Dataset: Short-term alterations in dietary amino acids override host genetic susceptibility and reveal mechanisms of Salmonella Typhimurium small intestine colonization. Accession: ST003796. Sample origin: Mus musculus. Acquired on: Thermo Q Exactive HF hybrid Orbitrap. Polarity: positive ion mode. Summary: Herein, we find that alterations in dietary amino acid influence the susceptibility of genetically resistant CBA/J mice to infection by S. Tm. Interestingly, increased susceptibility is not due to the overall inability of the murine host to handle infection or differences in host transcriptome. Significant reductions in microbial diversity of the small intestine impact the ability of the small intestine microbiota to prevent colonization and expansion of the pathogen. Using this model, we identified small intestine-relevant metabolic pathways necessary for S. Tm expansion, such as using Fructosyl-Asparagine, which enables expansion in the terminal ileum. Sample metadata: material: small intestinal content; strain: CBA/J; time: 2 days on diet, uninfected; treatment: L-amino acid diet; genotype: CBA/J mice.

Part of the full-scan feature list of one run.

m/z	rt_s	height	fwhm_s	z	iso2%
74.0964	37	3.6e6	1	-	-
107.9668	38	4.1e5	3	-	-
74.0964	38	3.5e6	3	-	-
102.1278	39	6.3e5	3	-	-
92.0372	39	6.5e5	4	-	-
74.0964	39	3.4e6	2	-	-
107.9668	40	4.2e5	3	-	-
92.0373	40	6.1e5	1	-	-
74.0964	41	3.5e6	3	-	-
102.1278	41	6.2e5	4	-	-
74.0964	43	3.5e6	2	-	-
102.1278	43	6.3e5	3	-	-
74.0964	45	3.4e6	1	-	-
74.0964	45	3.6e6	1	-	-
107.9668	46	4.2e5	6	-	-
74.0964	46	3.4e6	1	-	-
92.0372	46	6.9e5	1	-	-
74.0964	47	3.5e6	2	-	-
74.0964	48	3.4e6	1	-	-
92.0373	48	6.3e5	2	-	-
74.0964	49	3.5e6	2	-	-
92.0372	49	6.6e5	2	-	-
92.0373	50	6.1e5	1	-	-
74.0964	50	3.5e6	1	-	-
74.0964	52	3.5e6	2	-	-
74.0964	53	3.3e6	1	-	-
74.0964	53	3.5e6	1	-	-
102.1278	53	6.2e5	2	-	-
74.0964	54	3.5e6	2	-	-
92.0372	54	6.1e5	1	-	-
107.9668	55	4.4e5	3	-	-
92.0372	55	6.4e5	3	-	-
102.1278	56	6.3e5	4	-	-
74.0964	56	3.4e6	1	-	-
74.0964	57	3.5e6	4	-	-
102.1279	58	6.1e5	2	-	-
74.0964	58	3.5e6	1	-	-
107.9668	59	4.2e5	3	-	-
74.0964	59	3.5e6	2	-	-
92.0372	59	6.3e5	2	-	-
102.1278	59	6.2e5	1	-	-
107.9668	61	4.2e5	2	-	-
74.0964	62	3.4e6	3	-	-
92.0372	62	6.7e5	5	-	-
74.0964	63	3.4e6	1	-	-
74.0964	64	3.4e6	4	-	-
102.1279	65	5.9e5	2	-	-
107.9668	66	4.1e5	2	-	-
74.0964	67	3.4e6	1	-	-
92.0372	68	6.5e5	4	-	-
107.9668	68	4.2e5	4	-	-
74.0964	69	3.4e6	2	-	-
74.0964	69	3.4e6	2	-	-
92.0372	70	6.5e5	1	-	-
74.0964	70	3.3e6	1	-	-
102.1278	72	6.3e5	23	-	-
74.0964	72	3.5e6	22	-	-
92.0372	72	7.8e5	32	-	-
425.2143	73	4.1e5	3	1	-
406.2434	73	1.1e6	7	-	-
480.2802	74	1.0e6	6	1	-
448.2903	74	7.7e5	4	1	-
444.3083	74	4.2e5	3	-	-
436.3267	74	6.3e5	4	1	-
403.2326	74	2.2e6	4	1	3
313.1433	74	1.0e6	4	1	-
464.2853	74	6.5e5	7	1	-
149.0234	74	6.4e5	4	-	-
390.2484	74	6.3e5	7	-	-
376.1753	74	5.9e5	4	1	-
149.0598	74	8.4e5	4	-	-
332.1491	74	4.0e5	4	-	-
526.2858	75	1.2e6	5	1	-
315.1225	75	3.8e5	4	1	-
529.2081	75	8.1e5	4	-	-
654.3319	75	4.3e5	4	-	-
548.3065	75	4.0e5	6	-	-
476.2853	75	5.8e5	7	-	-
420.2226	75	4.8e5	10	-	-
492.2802	75	1.0e6	6	1	-
436.2540	76	2.7e6	6	1	-
510.2909	76	1.3e6	6	-	-
418.2434	76	7.7e5	7	1	-
554.1758	76	6.8e5	4	1	-
330.2637	76	4.8e5	5	-	-
310.2375	76	4.6e5	4	-	-
316.1754	76	4.4e5	8	-	-
462.2695	76	4.4e5	8	-	-
248.1493	76	6.2e5	4	-	-
600.3226	76	4.2e5	5	1	-
420.2590	76	1.2e6	7	-	-
508.2753	76	8.0e5	6	-	-
566.3171	76	6.6e5	7	-	-
550.3221	76	5.3e5	7	-	-
304.1754	77	1.1e6	6	1	-
297.2424	77	4.5e5	6	-	-
322.1860	77	2.8e6	5	1	-
97.0650	77	2.2e6	10	-	-
494.2958	77	9.5e5	6	1	-
346.2223	77	9.4e5	7	1	-
